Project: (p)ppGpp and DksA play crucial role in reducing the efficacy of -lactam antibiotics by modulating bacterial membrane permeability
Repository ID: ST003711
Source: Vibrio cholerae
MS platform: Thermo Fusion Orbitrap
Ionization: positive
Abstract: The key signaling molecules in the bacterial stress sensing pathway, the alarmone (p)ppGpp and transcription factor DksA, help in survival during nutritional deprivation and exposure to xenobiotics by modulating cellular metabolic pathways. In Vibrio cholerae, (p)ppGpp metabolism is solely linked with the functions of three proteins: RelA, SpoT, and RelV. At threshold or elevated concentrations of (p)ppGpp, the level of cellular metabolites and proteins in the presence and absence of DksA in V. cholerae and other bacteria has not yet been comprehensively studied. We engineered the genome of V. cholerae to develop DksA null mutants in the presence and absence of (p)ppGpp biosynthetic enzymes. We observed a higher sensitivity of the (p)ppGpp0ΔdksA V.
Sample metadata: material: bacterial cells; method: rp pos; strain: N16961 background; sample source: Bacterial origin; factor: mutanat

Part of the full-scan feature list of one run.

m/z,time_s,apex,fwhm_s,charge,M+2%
717.967,683,2.8e4,20,2,-
690.284,683,2.3e4,20,-,-
498.488,683,1.9e4,11,-,-
708.974,683,1.8e4,21,-,-
728.465,683,1.5e4,27,-,-
410.472,683,1.4e4,7,-,-
790.431,683,1.2e4,21,-,-
758.480,683,8.8e3,16,-,-
105.040,683,7.9e3,21,-,-
154.965,683,7.2e3,14,-,-
271.227,683,6.3e3,11,-,-
706.502,685,4.4e4,16,1,-
378.335,685,3.2e4,7,-,-
356.316,685,2.1e4,9,-,-
625.552,685,1.7e4,11,1,-
351.251,685,1.2e4,7,-,-
472.835,687,1.4e4,18,-,-
434.324,687,1.3e4,7,-,-
368.425,689,2.2e4,20,-,-
559.891,689,1.6e4,7,-,-
732.516,689,1.3e4,30,-,-
427.252,691,2.8e4,9,-,-
467.244,691,1.8e4,9,-,-
706.528,691,1.7e4,53,-,-
419.256,691,1.5e4,9,-,-
403.738,691,1.2e4,18,-,-
141.164,691,6.8e3,23,-,-
475.282,692,3.9e4,7,-,-
673.481,692,3.1e4,32,-,-
565.567,692,2.3e4,25,1,-
549.250,692,2.2e4,7,-,-
737.516,692,2.1e4,37,-,-
339.289,692,1.9e4,9,-,-
134.959,692,1.8e4,222,-,-
715.500,692,1.5e4,21,-,-
774.458,692,1.5e4,23,-,-
285.221,692,1.3e4,25,-,-
586.541,692,1.2e4,7,-,-
124.039,692,9.9e3,27,-,-
120.020,692,8.9e3,25,-,-
467.102,692,8.6e3,16,-,-
127.112,692,8.0e3,9,-,-
144.138,692,7.6e3,13,-,-
175.985,692,7.0e3,23,-,-
385.725,694,2.7e4,9,-,-
737.985,694,2.5e4,7,-,-
275.237,694,2.5e4,27,-,-
742.470,694,2.4e4,18,-,-
702.507,694,2.3e4,27,-,-
749.535,694,2.3e4,30,-,-
724.976,694,1.7e4,30,2,-
712.512,694,1.7e4,12,-,-
774.527,694,1.5e4,23,-,-
730.475,694,1.5e4,23,2,-
785.464,694,1.5e4,13,-,-
734.471,694,1.4e4,25,-,-
736.843,694,1.2e4,25,-,-
603.534,694,1.2e4,27,-,-
317.141,694,9.1e3,27,-,-
257.136,694,9.0e3,12,-,-
403.128,694,8.2e3,9,-,-
662.476,696,2.7e4,25,1,-
745.489,696,2.5e4,12,-,-
704.487,696,2.5e4,16,-,-
733.558,696,2.3e4,28,-,-
615.496,696,1.6e4,23,-,-
587.548,696,1.3e4,20,-,-
695.462,696,1.1e4,14,-,-
259.066,696,1.1e4,29,-,-
130.964,696,8.5e3,21,-,-
547.458,698,4.3e4,9,-,-
670.468,698,3.8e4,12,1,-
675.423,698,1.8e4,9,-,-
442.301,698,1.4e4,69,-,-
376.342,700,3.0e4,9,-,-
421.329,700,1.7e4,14,-,-
233.115,700,1.4e4,36,-,-
382.332,700,1.3e4,12,-,-
399.347,700,1.3e4,18,-,-
271.263,703,4.2e4,9,-,-
441.200,703,3.7e4,9,-,-
419.230,703,3.7e4,9,-,-
435.205,703,3.6e4,9,-,-
887.626,703,3.0e4,9,2,-
466.351,703,2.8e4,9,-,-
723.509,703,2.7e4,16,-,-
903.625,703,2.0e4,9,-,-
341.268,703,1.9e4,12,-,-
404.314,703,1.4e4,9,-,-
900.634,705,4.2e4,11,2,-
421.254,705,3.3e4,9,-,-
411.225,705,3.1e4,9,-,-
287.237,705,2.9e4,14,-,-
429.240,705,2.7e4,9,-,-
493.251,705,2.3e4,9,-,-
672.526,705,1.8e4,9,-,-
551.365,705,1.7e4,9,-,-
130.964,705,1.4e4,18,-,-
584.473,707,4.0e4,11,1,-
589.429,707,2.9e4,9,-,-
842.494,707,2.9e4,23,1,-
270.279,707,2.8e4,12,-,-
628.499,707,2.6e4,9,-,-
633.455,707,2.3e4,9,-,-
567.447,707,1.1e4,11,-,-
388.342,707,8.5e3,9,-,-
722.488,708,4.2e4,11,2,-
385.725,708,3.7e4,12,2,-
413.324,708,3.4e4,12,-,-
545.403,708,3.3e4,11,-,-
378.747,708,3.0e4,14,2,-
737.985,708,2.9e4,9,-,-
485.843,708,2.8e4,11,2,-
408.368,708,2.5e4,11,-,-
369.298,708,2.2e4,9,-,-
479.394,708,2.2e4,11,-,-
750.993,708,2.1e4,11,2,-
720.544,708,2.0e4,18,-,-
435.368,708,2.0e4,11,-,-
523.421,708,2.0e4,11,-,-
391.342,708,2.0e4,9,-,-
578.523,708,1.8e4,36,-,-
745.489,708,1.6e4,9,-,-
391.754,708,1.3e4,11,-,-
750.537,708,1.0e4,23,-,-
335.165,708,1.0e4,16,-,-
754.479,710,3.2e4,12,1,-
363.723,710,3.0e4,12,2,-
647.465,710,2.6e4,27,1,-
678.471,710,2.4e4,14,1,-
727.507,710,1.8e4,9,2,-
784.497,710,1.6e4,12,-,-
720.490,710,1.4e4,11,-,-
824.442,710,1.4e4,12,-,-
357.244,710,1.2e4,11,-,-
787.480,710,1.1e4,7,-,-
818.469,710,9.6e3,7,-,-
816.447,710,9.3e3,12,-,-
141.091,710,8.7e3,12,-,-
760.486,712,4.2e4,16,1,-
790.446,712,2.9e4,14,1,-
765.465,712,1.8e4,14,-,-
379.735,712,1.6e4,14,-,-
645.449,712,1.4e4,23,-,-
805.454,712,1.4e4,9,-,-
791.481,712,1.2e4,14,-,-
774.459,712,1.1e4,11,-,-
349.181,712,1.0e4,12,-,-
714.495,712,9.7e3,9,-,-
741.524,712,8.3e3,7,-,-
422.204,712,7.6e3,9,-,-
419.715,714,1.8e4,12,-,-
330.337,714,1.7e4,27,-,-
757.432,714,1.4e4,12,-,-
71.952,714,1.4e4,39,-,-
118.982,714,1.1e4,25,-,-
233.077,714,8.7e3,23,-,-
822.457,714,8.6e3,9,-,-
175.985,714,8.3e3,30,-,-
151.045,715,1.5e4,60,-,-
817.466,715,1.5e4,12,-,-
105.040,715,1.5e4,34,-,-
902.516,715,1.1e4,21,-,-
812.428,715,9.1e3,11,-,-
357.147,715,8.7e3,16,-,-
185.081,715,6.7e3,16,-,-
162.974,717,4.2e4,27,-,-
88.991,717,3.4e4,34,-,-
393.298,717,2.2e4,34,-,-
144.981,717,2.1e4,32,-,-
152.969,717,2.0e4,94,-,-
168.980,717,1.8e4,85,-,-
180.984,717,1.5e4,23,-,-
153.007,717,1.5e4,39,-,-
345.195,717,1.4e4,32,-,-
219.054,717,8.9e3,36,-,-
154.965,717,8.8e3,34,-,-
183.099,717,6.2e3,37,-,-
142.949,719,3.7e4,34,-,-
103.978,719,3.6e4,36,-,-
134.035,719,3.3e4,48,-,-
255.059,719,2.8e4,43,-,-
144.948,719,2.8e4,32,-,-
359.211,719,2.3e4,37,-,-
160.960,719,2.1e4,32,-,-
177.007,719,2.0e4,34,-,-
120.020,719,1.6e4,41,-,-
195.000,719,1.1e4,21,-,-
121.017,719,9.7e3,32,-,-
166.002,719,9.6e3,20,-,-
207.063,719,8.9e3,23,-,-
452.277,719,8.5e3,28,-,-
371.174,719,8.1e3,37,-,-
432.238,719,7.5e3,37,-,-
152.947,719,7.5e3,27,-,-
100.112,719,6.7e3,50,-,-
173.078,719,6.7e3,71,-,-
142.035,719,6.1e3,32,-,-
125.986,721,3.6e4,41,-,-
437.194,721,1.9e4,16,-,-
310.207,721,1.8e4,78,-,-
176.974,721,1.7e4,30,-,-
398.241,721,1.6e4,16,-,-
136.004,721,1.6e4,30,-,-
153.005,721,1.3e4,36,-,-
301.133,721,1.2e4,30,-,-
269.211,721,1.2e4,18,-,-
199.094,721,1.1e4,32,-,-
181.002,721,9.7e3,39,-,-
121.989,721,9.5e3,28,-,-
197.018,721,8.5e3,27,-,-
246.944,721,8.1e3,21,-,-
137.030,721,8.0e3,43,-,-
220.935,721,6.3e3,20,-,-
263.934,721,6.2e3,12,-,-
120.027,721,6.0e3,21,-,-
524.371,721,6.0e3,9,-,-
164.947,721,5.9e3,21,-,-
299.247,721,5.2e3,43,-,-
441.298,723,4.4e4,78,-,-
148.976,723,3.8e4,23,-,-
120.979,723,2.7e4,44,-,-
70.981,723,2.6e4,37,-,-
277.096,723,1.5e4,27,-,-
167.023,723,1.5e4,39,-,-
158.012,723,1.4e4,34,-,-
140.032,723,1.3e4,50,-,-
256.160,723,1.3e4,67,-,-
143.997,723,1.3e4,34,-,-
482.324,723,1.2e4,11,-,-
175.036,723,9.0e3,32,-,-
317.127,723,9.0e3,28,-,-
174.128,723,8.7e3,41,-,-
217.038,723,8.2e3,34,-,-
131.002,723,7.4e3,39,-,-
216.129,723,5.4e3,53,-,-
237.146,723,5.2e3,16,-,-
301.141,724,4.3e4,76,1,-
184.058,724,4.0e4,35,-,-
172.979,724,3.8e4,30,-,-
158.963,724,3.1e4,32,-,-
285.191,724,2.1e4,51,-,-
234.097,724,1.6e4,83,-,-
138.989,724,1.3e4,27,-,-
162.959,724,1.2e4,27,-,-
256.079,724,1.2e4,30,-,-
88.953,724,1.2e4,44,-,-
237.182,724,9.8e3,37,-,-
197.115,724,9.5e3,50,-,-
257.136,724,8.5e3,36,-,-
131.961,724,8.3e3,43,-,-
311.256,724,7.3e3,28,-,-
236.915,724,7.1e3,18,-,-
163.028,724,5.8e3,35,-,-
224.966,724,5.5e3,18,-,-
393.286,724,5.4e3,27,-,-
137.077,724,5.4e3,48,-,-
317.115,724,4.3e3,28,-,-
174.976,726,2.5e4,28,-,-
299.198,726,1.3e4,44,-,-
203.059,726,6.8e3,59,-,-
325.135,726,6.6e3,25,-,-
415.212,726,6.0e3,30,-,-
171.101,726,5.7e3,12,-,-
229.141,726,5.1e3,16,-,-
90.977,726,5.0e3,16,-,-
167.068,726,4.7e3,20,-,-
271.033,728,9.8e3,27,-,-
241.205,728,8.0e3,21,-,-
144.102,728,6.6e3,51,-,-
154.956,728,6.4e3,92,-,-
469.099,728,6.2e3,76,-,-
457.271,728,5.7e3,28,-,-
108.081,728,5.0e3,14,-,-
227.164,728,4.7e3,14,-,-
157.084,730,2.8e4,69,-,-
313.214,730,2.0e4,48,-,-
107.967,730,1.4e4,53,-,-
325.178,730,1.0e4,30,-,-
252.961,730,7.7e3,18,-,-
256.175,730,4.6e3,18,-,-
287.153,730,4.1e3,12,-,-
123.003,731,2.6e4,34,-,-
205.012,731,1.5e4,48,-,-
81.017,731,6.8e3,50,-,-
165.089,731,5.9e3,62,-,-
239.089,731,4.9e3,43,-,-
315.157,731,4.8e3,28,-,-
250.201,731,4.8e3,16,-,-
163.148,731,3.6e3,19,-,-
219.028,733,1.1e4,28,-,-
225.146,733,5.7e3,28,-,-
185.081,733,5.1e3,20,-,-
194.118,735,2.1e4,89,-,-
113.019,735,1.6e4,41,-,-
164.136,735,5.2e3,32,-,-
161.096,735,4.1e3,16,-,-
151.075,735,4.0e3,11,-,-
255.172,737,2.4e4,48,-,-
376.260,737,1.4e4,59,-,-
159.982,737,1.4e4,51,-,-
80.948,737,1.1e4,53,-,-
255.136,737,8.0e3,32,-,-
81.053,737,6.1e3,87,-,-
187.001,737,4.6e3,23,-,-
183.102,739,8.0e3,43,-,-
241.205,739,8.0e3,7,-,-
175.988,739,5.7e3,41,-,-
226.159,739,5.7e3,74,-,-
314.277,739,4.7e3,27,-,-
428.382,739,4.4e3,28,-,-
197.117,739,4.3e3,39,-,-
192.008,740,6.7e3,62,-,-
271.131,740,4.4e3,16,-,-
196.003,742,1.1e4,67,-,-
141.091,742,1.0e4,21,-,-
300.948,742,4.1e3,12,-,-
305.190,744,6.2e3,30,-,-
117.102,744,5.2e3,91,-,-
172.141,744,4.8e3,32,-,-
289.237,744,4.4e3,34,-,-
136.990,746,1.7e4,83,-,-
139.055,746,1.2e4,48,-,-
241.180,746,5.5e3,43,-,-
181.050,746,4.7e3,27,-,-
378.925,746,4.0e3,19,-,-
148.976,747,2.8e4,12,-,-
213.148,747,6.6e3,28,-,-
295.009,747,5.1e3,18,-,-
193.122,747,5.1e3,85,-,-
173.081,747,4.2e3,27,-,-
217.032,749,1.1e4,41,-,-
306.243,749,5.3e3,34,-,-
158.003,749,4.9e3,20,-,-
206.067,749,4.7e3,20,-,-
118.094,749,3.5e3,23,-,-
158.097,749,3.3e3,18,-,-
213.001,751,1.1e4,43,-,-
352.282,751,5.1e3,18,-,-
112.076,751,5.1e3,25,-,-
243.232,751,5.0e3,27,-,-
135.023,753,2.6e4,51,-,-
478.146,753,9.8e3,85,-,-
107.028,753,8.5e3,37,-,-
231.011,753,6.8e3,48,-,-
273.206,753,5.8e3,107,-,-
280.097,753,4.6e3,27,-,-
95.060,753,4.2e3,23,-,-
167.107,755,1.6e4,53,-,-
150.006,755,1.2e4,64,-,-
142.949,755,1.1e4,18,-,-
185.006,755,9.6e3,82,-,-
479.143,755,6.4e3,100,-,-
129.053,755,5.4e3,50,-,-
151.007,755,5.1e3,21,-,-
235.190,755,4.3e3,39,-,-
181.084,755,4.3e3,66,-,-
364.910,755,4.0e3,11,-,-
387.096,755,3.9e3,14,-,-
171.102,756,7.3e3,41,-,-
262.983,756,6.5e3,66,-,-
128.107,756,5.9e3,101,-,-
265.216,756,5.5e3,57,-,-
160.097,756,4.9e3,76,-,-
133.960,756,4.5e3,23,-,-
199.985,756,4.4e3,16,-,-
234.946,758,7.3e3,100,-,-
267.196,758,4.7e3,23,-,-
158.081,758,4.1e3,25,-,-
149.997,760,1.5e4,66,-,-
151.007,760,6.5e3,12,-,-
243.196,760,5.8e3,35,-,-
151.975,760,5.6e3,35,-,-
117.055,760,3.8e3,19,-,-
297.279,760,3.4e3,28,-,-
179.105,760,3.4e3,16,-,-
164.977,762,5.2e3,100,-,-
158.126,762,4.3e3,50,-,-
253.180,762,3.3e3,14,-,-
148.976,763,2.7e4,12,-,-
229.142,763,4.6e3,27,-,-
194.147,765,6.6e3,66,-,-
238.079,765,5.8e3,92,-,-
251.237,765,4.6e3,14,-,-
104.079,765,3.9e3,14,-,-
159.065,767,5.9e3,60,-,-
449.122,767,3.2e3,14,-,-
168.008,769,8.9e3,80,-,-
272.230,769,4.7e3,16,-,-
159.113,769,4.4e3,16,-,-
185.080,769,3.6e3,27,-,-
141.066,770,4.5e3,21,-,-
115.087,770,4.2e3,25,-,-
175.111,772,4.4e3,18,-,-
136.076,772,4.2e3,34,-,-
148.976,774,2.9e4,7,-,-
171.101,774,6.7e3,7,-,-
203.128,774,5.4e3,45,-,-
163.075,774,4.0e3,11,-,-
119.070,774,3.2e3,9,-,-
